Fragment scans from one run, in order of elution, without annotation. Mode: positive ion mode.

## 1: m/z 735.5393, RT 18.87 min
strong (>30%): 733.5428 173.1192 597.3978 555.9567 664.3669 319.2262 732.6285 693.0650 733.7078 151.1789 532.0144 669.2700 293.1777 315.1110 473.3636 532.0741 643.8486 733.4613 301.2063 587.3898 703.8479 233.9751

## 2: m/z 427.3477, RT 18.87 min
strong (>30%): 195.8125 74.9253 324.1667 382.3772 226.9534 107.0890 361.0292 377.2185 409.4209 425.1680 148.0192 195.1001 360.1411 123.0756 369.0068 410.9688 373.3398 424.3873 190.9716 385.1705 425.3602 133.1043

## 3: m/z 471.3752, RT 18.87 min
strong (>30%): 469.3237 469.0772 437.3719 320.9674 341.2166 337.1406 469.2833 389.0181 106.9552 119.0399 122.0994 174.0869 376.0945 404.9909 468.7933 129.9907 363.1842 234.8588 452.3197 225.1191 343.7359 451.4692

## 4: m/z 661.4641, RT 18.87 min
strong (>30%): 659.5960 659.3436 176.9928 313.1391 358.4208 368.2808 658.4498 659.4551 209.9940 159.1062 241.2552 511.3723 521.4719 215.1476 497.3065 531.3031 217.1027 349.1981 464.3438 173.0721 235.1273 241.1037

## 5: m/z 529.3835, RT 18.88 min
strong (>30%): 92.9841 417.2953 324.7726 337.1369 527.3813 467.3465 239.0222 427.2952 486.9968 526.2869 526.3293 170.0118 218.9241 302.9117 303.1438 487.2911 475.4011 525.2966 325.1062 446.3247 51.0156 100.8513

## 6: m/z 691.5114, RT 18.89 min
strong (>30%): 689.5140 687.5373 217.1038 688.5281 359.2387 689.4775 271.2810 138.1360 254.1502 571.0891 130.1518 209.2274 675.5867 273.1823 549.5037 523.2501 533.3325 466.8000 689.2791 689.3611 300.2605 317.2129

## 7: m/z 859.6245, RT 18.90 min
strong (>30%): 441.2967 442.2985
medium (5-30%): 443.3027 315.1567 443.2477 477.1512 361.2181 445.3621 362.9375 218.1090 425.2896 387.2683 239.0959
weak (<5%): 690.1544 439.3802 402.1679 438.3462 262.2185 693.2271 705.9824 502.4547 539.4215

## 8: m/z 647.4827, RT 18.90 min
strong (>30%): 217.1033 565.0220 181.9117 169.1098 233.1172 233.1537 600.2905 441.3097 123.8872 138.1383 265.9639 640.5447 158.9605 645.4880
medium (5-30%): 301.1406 315.6975 285.1263 339.2377 393.3441 448.8762 506.1063 598.6045

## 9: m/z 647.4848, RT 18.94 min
strong (>30%): 217.1049 645.4778 645.4205 216.9843 173.0754 362.1677 118.0926 207.1337 409.2549 607.5529 448.0452 502.5700 531.3570 631.9690 411.0325 538.3996 180.1814 300.9640 350.8379 418.6820 523.3222 622.6374

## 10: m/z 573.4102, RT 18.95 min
strong (>30%): 570.3625 569.8760 450.3399 244.1662 122.0948 329.2600 452.6743 473.2241 189.0535 209.0228 236.0279 217.1016 431.2695 527.4142 536.4018 428.2163 527.3685 571.4232 237.2495 364.9189 441.2876 571.6353

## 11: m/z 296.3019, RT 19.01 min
strong (>30%): 198.1840 212.2004 170.1539 240.2321 156.1365 184.1675 226.2159 227.2248 111.1169 52.0715 46.9531 143.8260 274.8753 205.0992 241.2348
medium (5-30%): 205.0279 278.2946 112.1290 161.1307 158.9603 181.1980 294.3130

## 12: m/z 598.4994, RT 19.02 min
strong (>30%): 581.4637 301.1400 340.3613 211.2385 217.1027 582.4568 595.3860
medium (5-30%): 261.1266 515.0820 596.4191 230.1121 297.2224 311.2921 177.1128 343.3257 122.0947 185.0738 511.4161 327.2622 341.3666 482.8671 556.9930

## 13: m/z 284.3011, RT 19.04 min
strong (>30%): 282.2230 152.0683 134.8896 198.9915 133.1660 102.0962 149.1106 264.2590 273.0734 126.1123 250.2180 112.0531 265.2495 153.9343 218.1146 237.9706 117.1084

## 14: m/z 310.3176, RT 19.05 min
strong (>30%): 268.2978 254.2514
medium (5-30%): 212.2029 156.1722 268.2666 125.1307 264.0649 270.3079 269.3082 281.2074 97.1010 170.1530 265.8987 295.2015 235.0597 308.2132 210.1523 241.2423 143.1204 128.1035 308.1513

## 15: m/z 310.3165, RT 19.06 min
strong (>30%): 268.2968 269.2996
medium (5-30%): 212.1995 226.2151 77.0991 184.1710 218.0610 198.2504 185.2087 245.1430 142.1193 170.1864 254.2463 193.9832 288.8305 69.8857 45.9411 143.0081 207.1846 271.2699 282.1452 156.1767

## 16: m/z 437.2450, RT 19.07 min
strong (>30%): 357.3503 419.3836 283.2712 435.1913 305.3085 159.8922 302.6781 424.1720
medium (5-30%): 189.0147 349.1390 407.8257 422.2395 359.3352 359.3639 319.3042 335.2449 184.2106 217.1069 342.3997 389.2753 309.9022 315.1582

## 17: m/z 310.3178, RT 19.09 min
strong (>30%): 268.2988
medium (5-30%): 269.3018 226.2211 254.2440 212.1928 268.2579 308.1828 170.1877 206.0891 146.1143 174.8354 305.1524 102.9868 227.2134 254.1620 99.8699 284.2993 61.0513 117.0673 302.1143 137.0243 142.1169

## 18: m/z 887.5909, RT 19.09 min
strong (>30%): 441.2932
medium (5-30%): 801.3881 884.7962 442.8818 442.2908 470.3030 469.3246 782.0790 315.1486 416.9279 470.9012 471.3331 612.8566 571.3224 431.2853 441.8143 534.3424 537.2079 249.0635 467.1124 777.7324 885.6442

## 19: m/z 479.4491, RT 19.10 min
strong (>30%): 441.2955 461.4266 321.3209
medium (5-30%): 462.4293 477.4295 417.2772 463.4354 421.3604 225.1349 96.1012 440.2636 272.9611 372.9001 405.3700 321.1124 343.1187 125.1057 240.1048 367.7563 422.3568 261.8375 476.8019

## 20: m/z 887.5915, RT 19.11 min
strong (>30%): 441.2907 470.3385 871.8153 383.3137 466.3693 659.5264 885.8292 218.1028 261.1277 170.9808 427.2531 468.3485 726.5253 405.9359 456.1363 548.4396 345.2423 824.6564 316.3693 702.6694 885.6322 375.9161

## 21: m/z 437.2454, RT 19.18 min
strong (>30%): 357.3517 339.3408 301.2886 435.3018 339.2802 142.1717 298.2868 358.3554 53.9772 129.9857 173.0820 254.9878 197.9706 266.7363 255.2011 341.3015 100.0571 101.0950 107.9679 216.9255 312.6769 113.1364

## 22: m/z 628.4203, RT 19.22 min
strong (>30%): 441.2856 244.1694 302.2187 94.9091 173.0782 537.9888 625.6189 463.9356 140.0700 175.1343 217.1075 563.4706 315.1916 496.3163 626.4343 305.2399 455.2707 303.2229 541.8411 626.3920 284.2696 548.9759

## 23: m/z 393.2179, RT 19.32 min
strong (>30%): 372.1239 182.1580 391.2493 80.0150 319.2105 151.8250 347.2563 359.8940 366.3109 190.1575 249.1889 350.9042 384.1523 209.0539 238.7873 391.2037

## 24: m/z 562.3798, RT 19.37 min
strong (>30%): 559.5127 559.3884 560.3749 560.5155
medium (5-30%): 150.1280 378.0139 383.3339 155.0696 411.7424 478.1634 513.0913 389.9910 552.8946 551.3793 477.2803 188.0694 503.2343 553.2363 242.1362 361.2133 373.3347 395.2716

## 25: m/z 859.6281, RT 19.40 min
strong (>30%): 441.2948 442.2979
medium (5-30%): 443.3018 346.9271 455.2951 824.0394 319.3144 461.4140 855.5353 857.5880 531.4580 603.4097 525.8477 856.7116 305.1286 411.1576 320.7885 442.2626 491.2391 333.1465 413.2589 519.3550

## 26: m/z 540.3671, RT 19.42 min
strong (>30%): 441.2975 283.8097 282.2694 442.2959
medium (5-30%): 537.5353 254.1337 283.3036 530.8795 538.3232 122.0968 302.9091 226.9505 292.8736 173.0847 333.2697 344.3292 217.1102 337.1578 538.3706 425.2433 426.2536 399.2426

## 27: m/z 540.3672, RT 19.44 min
strong (>30%): 441.2996 537.5412 538.3806 282.2327 528.4885 538.5359 537.8728 200.0680 276.1536 459.1163 529.8619 171.9684 282.2918 537.2745 388.8757 459.3594 470.3402 538.4380 132.9868 265.9681 538.4777 529.3765

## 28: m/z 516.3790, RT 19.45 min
strong (>30%): 514.4087 164.0694 332.2096 376.3018 210.1088 232.1392 214.0827 402.2946 363.3349 381.2857 136.1080 177.1061 112.0783 226.9647 395.2084 424.3902 239.9948 278.2047 429.2998 442.3661 470.3524 152.0632

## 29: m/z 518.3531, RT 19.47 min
strong (>30%): 516.3670 402.3000
medium (5-30%): 374.3094 192.0641 477.3020 177.1091 477.9903 377.2180 515.3760 300.9746 227.0850 347.2870 293.1501 499.3719 255.0869 270.1150 152.0740 187.1103 226.9456 289.7421 450.1502 351.1663

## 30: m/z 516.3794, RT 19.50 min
strong (>30%): 514.4119 513.4116 402.3113 362.3319 500.3197 253.1293 166.0822 302.0632 372.1635 513.4802 455.3299 188.1011 374.3078 469.3704 152.0665 328.3111 416.3195 477.3127 275.1628 311.9248 442.3746 452.2810

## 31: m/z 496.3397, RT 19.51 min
strong (>30%): 455.3263 494.5471 494.3971 390.9760 276.1481 291.1913 351.6970 476.3307 319.1696 485.3560 184.8822 210.1212 119.0205 318.7840 466.3837 384.9233 413.2925 331.1272 363.1884 490.7775 226.9544 455.1157

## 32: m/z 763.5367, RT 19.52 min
strong (>30%): 239.0409 759.6306 233.1784 704.6780 217.1095 293.2837 108.0842 189.1582 301.1963 457.2735 688.9640 611.1511 253.8651 371.1782 189.0459 761.6392 599.1656 287.2109 306.9854 469.3327 319.2052 419.1110

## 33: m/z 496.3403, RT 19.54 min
strong (>30%): 455.3092 494.5770 226.9545 421.3650 373.2094 215.1011 320.3262 219.9533 487.3224 493.2806 494.3598 242.2519 254.1537 317.9547 167.0767 151.1301 485.3320 488.9713 494.5183 456.1420 430.9485 493.4320

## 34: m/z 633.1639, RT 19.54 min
strong (>30%): 631.4362 217.1023
medium (5-30%): 226.9553 583.0763 175.9460 137.0972 315.2173 158.9658 271.9079 252.9748 254.9603 460.4582 622.1527 253.8904 286.1594 215.1361 529.7999 443.5040 229.0453 398.9221 495.9187 596.9606

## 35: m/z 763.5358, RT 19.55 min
strong (>30%): 254.1474 151.1521 226.9596 301.1894 559.0306 591.4955 761.5513 503.9199 216.9234 249.1872 706.7028 236.1418 329.0949 506.8775 215.1565 345.1288 350.9396 567.8983 659.1861 324.0810 536.3574 761.9097

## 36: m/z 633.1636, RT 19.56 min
strong (>30%): 631.4463 174.1735 226.9479 247.8283
medium (5-30%): 377.7752 333.1217 179.1440 213.1437 512.4799 356.0282 433.4927 265.2536 543.5529 588.9825 227.0276 394.2249 300.9611 498.8966 347.2169 217.1049 329.2570 337.1332

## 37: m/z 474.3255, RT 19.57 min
strong (>30%): 471.3359 463.3126 472.3209 472.3780
medium (5-30%): 461.4460 278.1888 389.2379 471.3749 177.1172 317.3051 103.0639 240.0880 386.1772 428.9629 459.2838 309.9878 463.8248 173.0805 370.4150 469.9962 471.9788 233.1416

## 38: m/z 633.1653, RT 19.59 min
strong (>30%): 631.4374
medium (5-30%): 240.1619 223.0899 627.3552 525.6339 225.0473 370.9973 300.9713 631.1331 104.1071 184.9820 313.1987 473.4672 611.4600 629.6704 158.9555 279.1656 470.4880 537.6848 631.5640 269.9320 401.0988

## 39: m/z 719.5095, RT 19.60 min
strong (>30%): 716.6597 173.0751 389.2730 604.3495 231.1582 497.9588 498.8964 217.0981 421.1255 427.2784 486.9174 701.5312 670.9387 699.6274 716.6158 135.0076 458.9937 476.8860 717.4785 717.6419 359.3108 442.3262

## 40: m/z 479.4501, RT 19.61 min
strong (>30%): 461.4315 441.2974 421.3578 462.4227
medium (5-30%): 422.3780 321.3277 477.3105 463.4306 240.1126 389.4696 210.0719 462.3335 243.9392 98.0784 369.2442 126.1214 271.3269 364.9690 228.1512 371.1620 125.1091 356.1484

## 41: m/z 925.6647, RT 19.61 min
strong (>30%): 922.0144 923.0168 265.9575 887.6233 217.1020 146.1244 881.6208 355.2550 923.7277
medium (5-30%): 183.1109 513.8099 559.5334 263.1250 95.0858 226.9443 261.1304 330.2219 750.2575 774.4860 185.1364 453.2597 761.0849

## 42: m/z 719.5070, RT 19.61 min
strong (>30%): 244.2662 261.1272 717.4141 159.9659 304.9657 217.1096 351.0175 447.9070 455.1642 516.2626 633.1465 309.1613 265.9608 298.0333 578.7103 715.6388 296.9005 329.2389 391.3966 498.9234 716.9610 717.4929

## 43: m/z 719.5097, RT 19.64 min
strong (>30%): 441.2917 717.6414 628.7768 241.2117 700.7197 226.9570 186.8954 716.5096 716.6357 146.1219 318.9238 268.9683 313.2903 698.6455 113.0817 430.9891 442.3095 638.9488 494.8592 107.9620 275.1035 223.1107

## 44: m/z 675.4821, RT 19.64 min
strong (>30%): 673.5535 629.5605 265.9620 671.6068 221.9765 541.6750 619.5828 673.3950 294.9489 354.8949 633.0285 385.1960 633.2815 673.9529 658.7405 672.3993 326.9568 369.2475 437.1801 559.5097 115.0778 499.0520

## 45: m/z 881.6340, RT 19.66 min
strong (>30%): 217.1030
medium (5-30%): 218.1015 752.6397 878.3475 181.9462 465.3723 560.8463 847.0330 811.6986 407.2720 464.4110 683.3306 319.1861 466.5452 547.3583 617.2007 823.7815 173.1030 391.9076 668.0122 317.8718 362.9253

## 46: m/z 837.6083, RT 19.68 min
strong (>30%): 173.0757 835.6614 566.8966 634.8618 359.8913 207.1023 389.8620 136.1663 330.1926 287.1696 399.0245 832.7584 430.9141 679.4714 265.9630
medium (5-30%): 161.1308 700.3872 835.7346 314.9762 704.9244 664.0837 791.5491

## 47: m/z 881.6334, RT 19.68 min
strong (>30%): 217.1029 265.9520
medium (5-30%): 430.9185 50.0098 282.9625 673.8851 105.0412 277.0047 624.5114 218.1116 456.3210 880.0720 879.7364 146.8493 878.9152 196.0824 236.9892 337.1364 838.3331 679.6634 116.0833 358.8348

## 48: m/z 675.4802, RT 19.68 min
strong (>30%): 673.6216 469.9133 498.8915 377.3339 581.3555 611.5087 671.5244 286.9066 265.9564 302.7103 173.0744 672.6104 149.1130 671.9387 362.9485 672.9244 154.1221 247.1798 609.5121 627.5092 262.1248 595.4283

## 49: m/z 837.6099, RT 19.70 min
strong (>30%): 158.9579 173.0806 430.9187 634.8623 226.9526 174.0787 702.8597 836.0353 496.3430 201.1875 409.0417 243.9300 419.1343 137.0642 349.1960 235.0811 504.2135 578.2021 783.3057 835.5405 667.0413 700.0344

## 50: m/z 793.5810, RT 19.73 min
strong (>30%): 791.7289 226.9498 469.9305 656.8943 791.1508 75.8774 731.9750 465.2179 658.8516 228.8367 158.9619 347.1938 435.2962 724.0433 785.4621 265.9634 617.1465 331.1441 487.9139 585.4459 649.5258 790.5966

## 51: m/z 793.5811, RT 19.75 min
strong (>30%): 226.9526 791.7199 266.9544 791.5251 362.9244 173.0752 760.8201 198.1221 507.3914 638.2840 595.8506 393.1935 444.3036 592.3771 790.6229 200.9758 439.3545 492.0511 378.0841 626.0191 221.9733 244.1569

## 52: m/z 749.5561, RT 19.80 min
strong (>30%): 158.9581 319.2318 217.1158 227.9549 537.3782 615.3815 746.7911 491.4187 293.1014 301.1497 362.9209 486.2965 653.4462 747.5875 540.8765 728.6765 747.4875 566.8900 636.8702 717.7523 317.2116 661.4737

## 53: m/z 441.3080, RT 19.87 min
strong (>30%): 371.1590 439.3773 226.9538 119.0854 439.1591 249.2810 157.0816 177.1595 239.1021 309.1157 350.2608 359.3670 433.4138 385.8799 238.1920 253.1105 158.9601 189.0100 402.2716 301.2649 351.3792 421.3747

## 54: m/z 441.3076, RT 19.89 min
strong (>30%): 371.1518 438.2499 304.9753 302.0107 317.9391 260.1111 353.6840 373.1581 401.2135 251.1024 239.1076 322.0620 360.3439 374.2236 362.2127 438.3385 322.2085 137.1362 252.1102 418.2459 238.9168 350.8226

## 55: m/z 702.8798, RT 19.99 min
strong (>30%): 226.9505 430.9116
medium (5-30%): 362.9247 158.9633 498.9019 566.8925 265.9591 227.9521 294.9320 364.9334 567.8977 352.9457 499.9039 431.9141 358.2941
weak (<5%): 159.9649 271.2695 699.9641 195.8028 228.9983 683.5831 92.9700

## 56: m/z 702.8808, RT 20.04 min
strong (>30%): 226.9501 430.9140 158.9639 362.9269 566.8857 498.8983
medium (5-30%): 294.9352 228.9558 634.8762 227.9517 90.9757 432.9126 567.8671 54.0707 499.9099 259.9440 701.0917 158.8672 500.8973 159.9640 699.9169 226.8656

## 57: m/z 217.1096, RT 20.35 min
strong (>30%): 214.9202 147.9390 151.9455 156.8919 189.9659 123.0401 199.8909 115.9182 137.9183 165.9949 176.9748 133.8974 158.9251 130.9612 142.9157 196.9500 115.9568 206.9332 176.9210 202.9018 207.2110 207.8705

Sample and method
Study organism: Microbial and fungal isolates from lichen
Acquired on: maXis
Material: agar culture extract
Dataset: Lichen isolates
Accession: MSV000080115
